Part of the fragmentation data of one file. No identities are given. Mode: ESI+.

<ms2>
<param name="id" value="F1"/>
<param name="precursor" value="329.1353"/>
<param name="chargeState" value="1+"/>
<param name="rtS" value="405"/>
<mz>126.0762 154.0715 155.0716 164.0548 165.0634 166.0694 179.0662 266.1009 283.1289 284.1307</mz>
<rel>6 100 8 6 43 9 8 6 51 5</rel>
</ms2>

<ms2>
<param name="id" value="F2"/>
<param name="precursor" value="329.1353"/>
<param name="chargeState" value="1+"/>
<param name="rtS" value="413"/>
<mz>154.0717 164.0551 165.0654 283.1290 284.1299</mz>
<rel>26 5 7 100 21</rel>
</ms2>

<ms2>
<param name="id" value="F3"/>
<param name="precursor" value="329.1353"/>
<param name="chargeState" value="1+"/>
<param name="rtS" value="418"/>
<mz>130.1603 142.0694 154.0691 168.0501 172.8652 173.8693 195.1117 254.8706 283.1290 311.1210</mz>
<rel>12 18 13 28 15 17 12 11 100 13</rel>
</ms2>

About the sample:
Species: Escherichia coli
Mass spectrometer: Agilent iFunnel 6550 QTOF
Preparation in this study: High-resolution tandem MS on an Agilent iFunnel 6550 QTOF.
Strain: Nissle 1917
Title: MS/MS spectra of colipterins produced by E. coli
